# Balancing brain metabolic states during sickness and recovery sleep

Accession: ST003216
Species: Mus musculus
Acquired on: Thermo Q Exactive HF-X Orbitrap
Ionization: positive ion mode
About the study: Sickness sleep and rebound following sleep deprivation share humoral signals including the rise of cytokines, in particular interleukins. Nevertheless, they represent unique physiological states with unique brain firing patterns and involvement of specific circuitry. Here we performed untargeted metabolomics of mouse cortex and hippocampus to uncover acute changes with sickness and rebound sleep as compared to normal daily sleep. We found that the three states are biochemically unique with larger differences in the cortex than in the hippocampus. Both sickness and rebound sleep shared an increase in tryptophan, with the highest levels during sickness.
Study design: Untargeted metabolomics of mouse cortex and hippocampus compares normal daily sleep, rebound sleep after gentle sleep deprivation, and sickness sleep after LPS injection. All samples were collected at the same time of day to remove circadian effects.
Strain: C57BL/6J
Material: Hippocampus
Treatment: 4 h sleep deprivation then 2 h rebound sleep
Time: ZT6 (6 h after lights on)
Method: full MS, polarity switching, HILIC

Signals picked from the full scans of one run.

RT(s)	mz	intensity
1186	202.1800	5.2e5
1188	239.1388	2.9e6
1190	124.0869	3.5e6
1191	902.8161	1.2e6
1193	876.8006	3.4e5
1194	194.0845	1.8e6
1196	114.0662	5.1e6
1196	135.1015	3.4e6
1196	104.0705	2.5e6
1201	114.0662	5.9e6
1203	124.0869	4.0e6
1208	128.1069	5.6e6
1208	239.1388	2.9e6
1216	114.0662	5.9e6
1217	85.0760	2.8e5
1217	110.0712	2.7e5
1225	124.0869	5.8e6
1225	194.0845	1.4e6
1225	98.0712	5.4e5
1225	112.0869	5.2e5
1225	110.0712	3.9e5
1225	122.0712	3.2e5
1225	97.0760	3.0e5
1225	140.0818	2.8e5
1229	85.0760	1.3e6
1229	76.0392	2.8e5
1233	114.0661	5.3e6
1237	85.0760	1.7e6
1237	83.0603	1.4e6
1237	76.0392	3.3e5
1240	194.0845	1.3e6
1242	85.0760	7.6e5
1245	239.1388	3.8e6
1251	135.1015	3.2e6
1252	217.1069	2.5e6
1261	239.1388	4.3e6
1267	85.0759	8.1e5
1269	239.1387	4.6e6
1272	85.0759	4.4e5
1278	85.0760	7.9e5
1280	114.0662	6.1e6
1283	85.0760	1.3e6
1286	112.0868	5.4e5
1294	83.0603	1.7e6
1294	98.0712	9.6e5
1294	110.0712	5.5e5
1294	97.0760	3.9e5
1296	104.0705	2.6e6
1296	85.0760	2.6e6
1296	103.0865	8.9e5
1296	84.0556	4.4e5
1296	122.0712	3.8e5
1296	76.0392	3.2e5
1305	104.0705	2.6e6
1308	194.0844	1.6e6
1309	239.1388	4.8e6
1313	98.0712	9.8e5
1313	85.0759	7.4e5
1313	110.0712	4.5e5
1313	126.1019	2.8e5
1315	239.1388	4.7e6
1318	124.0969	1.2e6
1322	85.0759	1.6e6
1323	114.0662	5.9e6
1327	194.0844	1.9e6
1329	217.1069	2.3e6
1333	114.0662	5.2e6
1333	239.1388	4.9e6
1335	104.0705	3.0e6
1335	85.0760	1.6e6
1339	194.0844	1.9e6
1349	85.0760	2.2e6
1349	76.0392	3.4e5
1358	114.0662	5.2e6
1358	239.1388	4.7e6
1365	124.0967	1.5e6
1366	114.0661	5.2e6
1366	130.0498	1.4e6
1366	85.0759	1.2e6
1366	98.0711	1.1e6
1366	112.0868	1.0e6
1366	110.0712	6.3e5
1366	103.0865	4.9e5
1366	97.0759	4.3e5
1369	194.0844	2.3e6
1372	98.0712	1.4e6
1372	83.0603	1.3e6
1372	112.0868	9.5e5
1372	110.0712	6.9e5
1372	140.0817	5.8e5
1372	122.0712	4.4e5
1372	137.0821	3.8e5
1372	125.0820	2.8e5
1373	239.1387	5.0e6
1373	171.1127	4.0e6
1373	104.0705	3.6e6
1373	130.1590	1.8e6
1373	104.1069	6.0e5
1380	194.0844	2.4e6
1382	85.0759	1.0e6
